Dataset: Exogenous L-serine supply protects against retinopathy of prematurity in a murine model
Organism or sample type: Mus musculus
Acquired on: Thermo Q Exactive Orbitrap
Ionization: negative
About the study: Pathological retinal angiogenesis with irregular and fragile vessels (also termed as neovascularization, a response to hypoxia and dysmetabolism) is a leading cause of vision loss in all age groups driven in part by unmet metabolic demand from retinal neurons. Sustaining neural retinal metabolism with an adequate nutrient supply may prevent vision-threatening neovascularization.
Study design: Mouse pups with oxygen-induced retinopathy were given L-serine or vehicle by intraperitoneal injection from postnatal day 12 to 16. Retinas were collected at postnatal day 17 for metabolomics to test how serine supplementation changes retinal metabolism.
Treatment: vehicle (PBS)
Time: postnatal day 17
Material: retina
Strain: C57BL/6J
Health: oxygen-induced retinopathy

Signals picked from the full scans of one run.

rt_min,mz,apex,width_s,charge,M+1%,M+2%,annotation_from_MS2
9.85,116.0702,1.7e6,13,1,4,-,
9.85,122.0840,2.5e5,10,-,-,-,
9.85,342.8968,1.5e5,13,-,-,-,
9.90,180.0651,4.8e6,13,1,9,-,
9.92,190.0924,7.2e5,11,-,-,-,
9.92,383.1213,1.2e5,10,1,19,-,
9.95,157.0352,6.5e5,8,1,3,-,
9.95,165.0390,5.8e5,10,1,3,1,
9.95,194.9044,1.1e5,15,-,-,-,
9.97,116.9271,3.6e5,12,-,-,-,
10.05,218.0656,3.2e5,8,1,5,-,
10.05,254.9803,2.4e5,9,1,6,5,
10.05,174.9808,2.2e5,5,-,-,-,
10.05,131.0349,1.2e5,19,-,-,-,
10.05,145.0505,1.1e5,19,1,6,-,
10.07,196.0271,1.6e6,7,1,4,3,
10.10,175.0232,3.7e7,12,1,6,1,
10.10,115.0022,1.2e6,10,1,4,1,
10.10,87.0074,1.1e6,12,1,2,-,
10.10,351.0556,7.9e5,10,1,13,2,
10.10,174.0157,3.9e5,13,-,-,-,
10.10,359.0415,3.7e5,8,1,12,-,
10.10,253.0009,2.0e5,9,1,6,-,
10.10,373.0377,1.7e5,10,1,19,6,
10.10,308.0975,1.4e5,10,1,13,-,
10.14,174.9811,3.0e5,7,1,7,-,
10.14,175.0664,1.5e5,10,1,14,-,
10.16,114.9349,3.5e5,34,-,-,-,
10.16,116.9331,1.3e5,147,-,-,-,
10.18,174.9802,1.3e5,12,-,-,-,
10.21,161.0441,1.1e6,8,1,5,1,
10.21,180.0651,1.2e5,15,-,-,-,
10.23,346.0546,4.2e5,9,1,10,1,
10.23,204.0500,1.6e5,8,1,7,-,
10.25,215.9450,4.9e6,9,1,2,12,
10.25,133.9903,3.1e5,9,1,3,3,
10.25,114.9349,3.1e5,26,-,-,-,
10.25,165.9624,2.4e5,9,-,-,-,
10.25,80.9639,1.3e5,9,-,-,-,
10.27,224.0221,3.3e5,7,1,7,3,
10.30,247.0382,2.3e5,7,1,7,5,
10.34,188.0551,1.8e6,7,1,6,1,
10.34,116.9271,4.0e5,18,-,-,-,
10.34,128.0339,1.2e5,7,-,-,-,
10.39,112.0390,8.5e5,11,1,3,-,
10.39,190.0165,3.4e5,10,-,-,-,
10.39,115.0427,1.1e5,10,-,-,-,
10.41,194.9044,2.2e5,17,-,-,-,
10.43,172.9565,4.7e5,14,-,-,-,
10.43,154.9459,2.7e5,17,-,-,-,
10.43,105.9345,2.1e5,39,-,-,-,
10.46,195.0496,7.7e5,7,1,6,1,
10.55,174.0391,3.7e7,10,1,7,1,
10.55,130.0494,2.5e6,10,1,4,-,
10.55,88.0390,8.8e5,10,1,2,-,
10.55,114.0182,4.8e5,10,1,3,-,
10.55,156.0288,2.7e5,10,1,7,-,
10.55,371.0695,2.3e5,7,1,13,-,
10.55,115.0023,2.0e5,8,1,5,-,
10.55,273.9649,1.7e5,10,-,-,-,
10.58,174.0810,2.8e5,10,1,7,-,
10.58,382.0993,2.3e5,11,1,17,-,
10.58,196.0213,1.7e5,10,1,7,-,
10.62,286.0590,2.2e5,10,1,7,5,
10.65,172.9565,1.1e5,11,-,-,-,
10.72,606.0732,2.1e6,13,1,15,4,
10.72,114.9348,2.9e5,31,-,-,-,
10.72,558.0631,2.8e5,12,1,14,4,
10.72,302.5322,2.2e5,15,2,20,-,
10.72,145.0128,2.2e5,7,1,5,-,
10.76,194.8672,1.2e5,79,-,-,-,
10.78,114.0546,2.0e6,12,1,5,-,
10.80,120.0684,1.6e5,12,-,-,-,
10.80,173.9984,1.3e5,9,1,6,-,
10.80,174.0815,1.3e5,8,-,-,-,
10.87,147.0284,3.0e6,27,-,-,-,
10.87,124.0059,7.7e5,8,1,1,2,
10.87,195.9907,4.9e5,5,-,-,-,
10.87,152.0008,3.1e5,7,-,-,-,
10.87,181.0703,2.5e5,10,1,5,-,
10.89,135.0284,1.7e6,9,1,3,1,
10.89,129.0178,1.2e6,25,1,4,1,
10.89,298.0226,9.3e5,18,1,8,-,
10.89,316.0331,3.8e5,17,-,-,-,
10.89,207.0132,3.3e5,7,1,5,-,
10.91,353.0583,2.7e5,23,1,9,7,
10.91,165.0390,1.1e5,24,1,6,-,
10.94,209.0289,3.7e5,18,1,6,2,
10.96,191.0183,1.3e6,19,1,6,-,
10.96,87.0074,7.9e5,19,1,2,-,
10.96,101.0230,1.5e5,34,-,-,-,
10.96,111.0074,1.4e5,19,1,5,-,
11.03,323.0273,1.1e5,16,1,10,-,
11.05,662.1008,6.1e5,12,1,21,4,
11.05,540.0525,4.8e5,11,1,13,3,
11.07,85.0282,1.9e5,28,1,4,4,
11.10,117.0178,2.0e6,11,1,3,-,
11.10,73.0282,1.9e5,11,-,-,-,
11.12,148.0317,1.2e5,24,1,18,-,
11.14,152.9848,1.4e5,8,-,-,-,
11.16,172.9564,2.5e5,8,-,-,-,
11.16,154.9458,1.4e5,8,-,-,-,
11.19,116.9271,3.5e5,8,-,-,-,
11.19,114.9349,2.5e5,112,-,-,-,
11.19,194.9043,1.7e5,7,-,-,-,
11.19,217.0816,1.4e5,7,1,8,-,
11.23,124.0295,1.8e5,16,-,-,-,
11.31,124.0307,1.4e6,6,-,-,-,
11.31,93.9716,1.9e5,6,-,-,-,
11.33,125.0091,3.1e6,21,-,-,-,
11.33,250.0240,3.5e5,18,-,-,-,
11.33,874.0938,2.1e5,15,1,51,-,
11.33,146.0762,1.8e5,13,-,-,-,
11.33,127.0050,1.3e5,19,-,-,-,
11.36,146.0443,1.9e7,17,1,4,-,
11.36,128.0337,2.1e6,15,-,-,-,
11.36,102.0546,1.9e6,17,1,4,-,
11.36,152.0581,1.5e5,17,-,-,-,
11.39,79.9560,7.1e6,19,-,-,-,
11.39,149.9851,5.3e5,18,-,-,-,
11.39,81.9518,2.9e5,19,-,-,-,
11.39,167.9957,1.1e5,18,-,-,-,
11.41,124.0057,1.5e8,19,1,0,5,
11.41,125.0052,9.0e5,19,-,-,-,
11.41,624.0647,7.6e5,15,1,13,22,
11.41,251.0165,7.2e5,18,-,-,-,
11.41,106.9794,2.8e5,18,-,-,-,
11.41,146.0769,1.3e5,10,-,-,-,
11.43,249.0208,9.1e6,18,-,-,-,
11.43,499.0501,2.5e6,17,1,8,17,
11.43,749.0796,4.6e5,15,1,21,31,
11.43,146.0118,1.7e5,11,-,-,-,
11.43,229.0105,1.7e5,27,-,-,-,
11.45,123.9803,1.6e6,14,-,-,-,
11.45,171.0049,5.6e5,15,-,-,-,
11.45,271.0029,2.4e5,21,-,-,-,
11.45,296.0199,2.2e5,9,-,-,-,
11.47,124.0308,1.5e6,14,-,-,-,
11.47,374.0353,2.5e5,15,-,-,-,
11.52,125.0029,3.9e5,21,-,-,-,
11.56,123.9809,9.0e5,8,-,-,-,
11.56,118.0496,4.2e5,13,1,3,-,
11.56,236.9866,1.7e5,18,-,-,-,
11.58,132.0287,5.4e6,17,1,3,-,
11.60,88.0391,5.0e5,16,-,-,-,
11.60,137.0392,1.6e5,17,-,-,-,
11.60,210.0271,1.5e5,10,-,-,-,
11.62,78.9577,2.0e5,13,-,-,-,
11.65,565.0466,1.1e6,9,1,15,4,Uridine diphosphate glucose; C15H24N2O17P2 [M-H]-
11.65,273.0369,1.5e5,16,-,-,-,
11.65,282.0189,1.2e5,12,2,19,-,
11.67,132.9851,1.1e5,14,-,-,-,
11.69,239.0330,2.8e5,15,-,-,-,
11.71,115.0023,1.4e6,28,1,3,-,
11.71,130.0495,8.8e5,11,1,4,-,
11.71,253.0487,2.2e5,15,-,-,-,
11.74,133.0126,1.3e7,35,1,4,1,
11.74,71.0125,1.6e5,16,-,-,-,
11.74,124.0312,1.3e5,8,-,-,-,
11.78,296.0367,3.1e5,12,1,9,8,
11.80,160.0600,9.7e5,12,1,5,-,
11.80,101.0230,4.9e5,10,1,3,-,
11.80,222.0969,4.1e5,11,1,9,-,
11.80,285.1113,1.3e5,11,1,10,6,
11.85,410.1259,1.3e5,13,1,14,10,
11.96,399.1177,3.6e5,9,1,11,4,
11.99,274.1032,2.4e6,9,1,8,1,
11.99,106.0396,1.3e6,12,1,3,1,
11.99,203.0658,5.4e5,12,1,7,-,
11.99,107.0349,4.6e5,11,1,3,-,
11.99,185.0553,4.0e5,10,1,6,-,
11.99,229.0105,1.9e5,15,1,6,2,
11.99,83.0238,1.1e5,21,-,-,-,
12.06,88.0390,1.2e7,11,1,3,-,
12.08,130.0606,4.0e6,11,1,3,-,
12.08,112.0502,2.0e5,11,1,3,-,
12.14,145.0602,2.4e7,10,1,6,-,
12.14,127.0498,2.1e6,10,1,4,1,
12.14,128.0338,1.2e6,12,1,4,-,
12.14,109.0393,1.3e5,21,-,-,-,
12.14,146.0574,1.1e5,12,-,-,-,
12.17,131.0447,1.2e6,10,1,3,3,
12.17,113.0342,1.2e5,12,1,5,7,
12.19,259.0212,2.9e5,13,1,8,2,
12.19,233.0765,2.2e5,10,1,8,-,
12.19,145.0912,1.7e5,5,1,6,-,
12.19,322.0433,1.1e5,12,1,13,-,
12.21,229.0816,3.4e5,8,1,9,-,
12.25,296.0069,1.4e5,25,-,-,-,
12.29,166.0276,4.1e5,9,1,2,3,
12.29,135.0284,2.3e5,8,1,4,-,
12.29,560.1391,2.1e5,7,1,18,-,
12.32,333.0580,4.8e5,8,1,9,2,
12.32,108.0110,2.8e5,9,1,2,4,
12.32,314.0175,1.5e5,15,1,8,4,
12.34,289.0318,1.9e5,12,1,7,-,
12.34,138.9691,1.5e5,13,-,-,-,
12.43,96.9681,8.8e6,26,1,0,1,
12.43,194.9450,1.7e6,12,-,-,-,
12.43,176.9345,1.4e6,12,-,-,-,
12.43,292.9223,2.4e5,12,-,-,-,
12.43,163.0719,1.3e5,33,-,-,-,
12.43,158.9238,1.1e5,12,-,-,-,
12.45,78.9577,5.9e6,24,-,-,-,
12.45,154.0607,5.1e5,34,1,5,-,
12.45,334.8784,2.3e5,13,1,5,3,
12.45,487.0989,1.7e5,9,1,15,-,
12.54,151.0366,2.4e5,8,2,11,-,
12.57,303.0822,7.6e6,11,1,11,1,
12.57,285.0716,3.2e6,11,1,11,1,
12.57,401.0585,1.9e6,11,1,10,2,
12.57,401.0499,1.2e6,10,1,9,4,
12.57,171.0049,9.2e5,10,1,2,1,
12.57,256.0944,2.6e5,10,1,9,-,
12.57,128.0338,2.3e5,11,1,4,53,
12.57,354.0712,1.5e5,8,1,10,-,
12.59,482.1008,7.0e5,11,1,15,7,
12.59,318.0946,3.3e5,10,1,9,-,
12.59,197.0206,2.0e5,10,1,8,-,
12.59,443.0151,1.5e5,11,1,10,-,
12.68,289.0666,4.7e5,8,1,11,-,
12.68,362.0495,4.4e5,12,1,9,1,
12.68,196.8934,3.2e5,30,-,-,-,
12.68,271.0561,2.2e5,8,1,9,-,
12.70,104.0339,8.3e5,11,1,2,-,
12.70,254.9121,7.9e5,11,-,-,-,
12.70,236.9014,4.2e5,11,-,-,-,
12.73,74.0234,2.4e6,12,1,1,-,
12.73,174.9455,1.1e6,10,-,-,-,
12.73,325.1830,2.9e5,12,1,17,4,
12.73,165.0390,1.9e5,17,1,5,-,
12.75,311.1674,3.1e5,14,1,16,4,
12.75,234.9124,3.0e5,10,-,-,-,
12.75,252.9230,2.3e5,10,-,-,-,
12.75,314.8788,1.9e5,11,-,-,-,
12.75,339.1986,1.8e5,12,1,20,6,
12.75,297.1518,1.3e5,12,1,15,5,
12.77,144.0763,8.2e5,10,1,3,-,
12.77,194.9044,1.8e5,15,-,-,-,
12.80,102.0546,5.6e5,10,1,3,-,
12.80,146.0444,3.1e5,7,1,4,-,
12.82,259.0212,4.8e5,10,1,6,2,
12.86,401.0494,2.7e5,7,1,9,4,
12.86,194.9353,2.2e5,7,-,-,-,
12.86,356.9886,1.8e5,6,-,-,-,
12.86,373.0546,1.1e5,7,1,17,-,
12.89,214.0471,1.5e6,10,1,4,1,
12.89,275.0872,1.1e6,10,1,9,-,
12.89,445.0517,4.6e5,10,1,11,2,
12.89,96.9763,1.8e5,8,-,-,-,
12.91,106.0396,1.2e6,21,1,3,1,
12.91,107.0349,4.3e5,19,1,3,21,
12.96,96.9586,2.4e7,13,1,0,5,
12.96,194.9260,6.1e6,11,1,0,8,
12.96,97.9580,1.5e5,11,-,-,-,
12.98,216.9080,1.6e5,10,-,-,-,
12.98,79.9561,1.3e5,13,-,-,-,
13.00,174.9359,9.5e5,17,-,-,-,
13.05,96.9416,1.2e5,4,-,-,-,
13.12,88.9867,6.5e5,11,-,-,-,
13.12,259.0212,3.5e5,10,1,6,2,
13.14,140.0102,4.8e6,14,1,1,1,
13.14,281.0297,1.7e5,11,1,5,-,
13.14,237.9873,1.2e5,17,-,-,-,
13.16,131.0811,8.3e5,11,1,4,-,
13.16,174.0869,5.2e5,10,1,4,-,
13.18,386.0322,3.0e5,10,1,10,7,
13.18,353.0032,1.5e5,7,1,6,-,
13.21,133.0127,8.9e5,38,-,-,-,
13.21,173.0077,6.7e5,8,1,5,1,
13.21,129.0178,4.1e5,8,1,4,-,
13.21,85.0282,2.2e5,12,1,4,-,
13.21,247.0559,1.3e5,9,1,8,-,
13.23,102.0546,2.0e6,11,1,3,-,
13.28,124.0059,8.6e5,27,1,1,3,
13.28,336.0149,2.1e5,12,1,6,4,
13.28,114.9348,2.0e5,19,1,3,-,
13.34,114.9348,2.1e5,97,-,-,-,
13.34,262.0557,1.2e5,9,1,9,-,
13.36,261.0717,2.9e5,8,1,10,-,
13.36,293.0438,1.3e5,9,1,8,4,
13.41,425.0795,4.2e5,8,1,11,7,
13.45,234.9124,1.4e5,17,-,-,-,
13.45,604.0688,1.4e5,8,1,18,4,
13.47,579.0260,2.6e5,8,1,16,5,
13.47,252.9230,1.1e5,17,-,-,-,
13.52,174.9455,3.4e5,19,-,-,-,
13.54,194.9044,3.4e5,25,-,-,-,
13.54,172.9565,2.4e5,21,-,-,-,
13.56,205.0339,1.8e5,10,1,9,-,
13.56,157.0128,1.7e5,7,1,6,-,
13.58,175.0234,6.1e5,8,1,5,1,
13.58,116.9271,3.7e5,21,-,-,-,
13.68,182.0574,6.3e5,24,-,-,-,
13.70,305.0675,7.3e5,10,2,21,-,
13.70,244.0579,4.0e5,23,-,-,-,
13.70,248.0222,1.6e5,14,1,9,3,
13.72,611.1435,2.8e6,10,1,19,6,
13.75,161.0441,1.7e5,11,1,5,-,
13.77,179.0547,2.6e6,11,1,5,1,
13.77,367.1041,1.2e5,8,1,15,-,
13.79,191.0182,9.3e6,29,1,6,1,
13.79,111.0073,9.0e5,31,1,4,1,
13.81,225.0980,1.4e6,9,1,8,-,
13.88,221.0588,2.6e5,12,1,7,5,
14.39,129.0179,1.2e5,10,1,4,-,
14.44,106.0396,6.4e5,23,1,3,-,
14.44,107.0349,2.5e5,23,-,-,-,
14.46,116.9271,3.3e6,81,-,-,-,
14.48,117.9272,3.4e5,78,1,6,-,
14.50,192.9100,1.3e5,76,-,-,-,
14.53,194.9044,2.9e6,90,-,-,-,
14.53,195.9044,4.3e5,76,1,8,1,
14.53,114.9328,1.4e5,48,-,-,-,
14.53,99.9244,1.2e5,77,-,-,-,
14.62,112.0502,1.3e5,226,-,-,-,
14.76,272.8820,1.9e5,87,-,-,-,
14.87,230.5284,2.4e5,8,2,17,-,
14.87,462.0656,1.2e5,8,1,16,-,
14.87,535.0832,1.1e5,11,2,38,-,
15.01,112.9358,1.3e6,10,-,-,-,
15.36,172.9565,1.7e6,64,-,-,-,
15.36,154.9459,8.8e5,64,-,-,-,
15.36,232.9234,2.1e5,39,-,-,-,
15.38,196.9929,1.6e5,62,-,-,-,
15.50,173.9561,1.4e5,43,1,14,-,
15.52,166.9823,1.7e5,69,1,3,-,
15.65,320.0611,1.3e7,11,1,12,2,
15.65,302.0506,6.6e6,11,1,11,1,
15.65,240.0502,2.0e6,11,1,9,1,
15.65,110.0233,9.8e5,11,1,4,-,
15.65,419.9863,6.3e5,10,1,12,3,
15.65,216.0501,3.4e5,10,1,8,-,
15.65,159.5261,2.5e5,7,-,-,-,
15.65,284.0401,2.3e5,11,1,10,-,
15.65,111.0074,2.0e5,14,1,4,-,
15.65,641.1307,1.9e5,7,1,27,8,
15.65,128.0339,1.7e5,11,1,6,-,
15.65,196.0601,1.4e5,11,1,11,-,
15.65,172.0601,1.3e5,10,1,7,-,
15.65,663.1129,1.1e5,9,1,24,8,
15.73,342.0429,3.0e5,13,-,-,-,
16.42,173.9561,2.0e5,50,1,12,4,
16.44,166.9823,2.2e5,53,-,-,-,
16.47,172.9565,2.3e6,50,-,-,-,
16.47,232.9234,3.2e5,49,-,-,-,
16.49,174.9533,1.3e5,50,-,-,-,
16.51,154.9459,1.1e6,50,-,-,-,
16.54,196.9929,2.3e5,50,1,3,-,
16.54,292.8903,1.1e5,49,-,-,-,
16.70,96.9587,5.6e5,18,-,-,-,
16.73,238.8904,1.5e7,12,1,0,2,
16.73,191.0184,1.0e6,23,1,5,1,
16.73,316.8678,8.8e5,9,1,4,3,
16.73,158.9239,6.2e5,14,-,-,-,
16.73,260.8725,5.1e5,19,-,-,-,
16.73,339.1987,3.9e5,30,1,18,2,
16.73,376.8346,1.9e5,11,1,9,8,
16.73,478.7896,1.4e5,9,-,-,-,
16.75,311.1675,6.3e5,34,1,17,4,
16.75,325.1831,5.4e5,32,1,18,4,
16.75,394.8451,3.2e5,12,1,11,6,
16.75,298.8573,2.5e5,9,-,-,-,
16.75,118.9408,2.3e5,15,1,4,-,
16.77,106.0397,6.4e5,11,1,4,1,
16.77,297.1518,2.3e5,36,1,19,-,
16.77,107.0349,2.3e5,7,1,3,29,
16.79,78.9578,2.8e5,23,-,-,-,
16.86,174.9456,4.7e5,22,-,-,-,
16.88,234.9125,2.1e5,23,-,-,-,
16.88,252.9231,2.0e5,25,-,-,-,
17.57,114.9349,1.8e5,433,-,-,-,
17.80,292.8903,1.4e5,64,-,-,-,
17.92,232.9234,4.3e5,265,-,-,-,
18.00,154.9459,1.6e6,269,-,-,-,
18.00,173.9560,2.9e5,264,-,-,-,
18.00,174.9533,1.8e5,265,-,-,-,
18.02,95.9788,1.8e5,363,-,-,-,
18.07,166.9823,3.6e5,261,-,-,-,
18.11,155.9454,1.3e5,262,-,-,-,
18.22,196.9929,4.2e5,90,-,-,-,
18.24,172.9564,3.1e6,269,-,-,-,
18.41,238.8904,1.5e5,14,-,-,-,
18.59,238.8904,1.3e5,16,-,-,-,
18.86,238.8904,1.3e5,5,-,-,-,
19.04,116.9271,2.4e6,99,-,-,-,
19.04,194.9044,2.2e6,98,-,-,-,
19.04,195.9044,3.2e5,85,1,8,-,
19.04,272.8820,1.8e5,87,-,-,-,
19.09,238.8904,1.2e5,25,-,-,-,
19.34,117.9272,2.6e5,87,-,-,-,
19.98,106.0396,6.6e5,149,-,-,-,
19.98,107.0349,2.2e5,124,-,-,-,
20.03,90.9700,3.1e5,442,-,-,-,
21.23,162.9586,1.1e5,48,-,-,-,
21.69,160.9479,7.0e5,50,1,2,6,
21.72,236.8599,5.3e5,14,1,2,19,
21.72,154.9140,1.7e5,16,-,-,-,
21.74,116.9581,2.3e6,49,1,1,7,
21.74,198.9039,3.5e5,15,1,2,13,
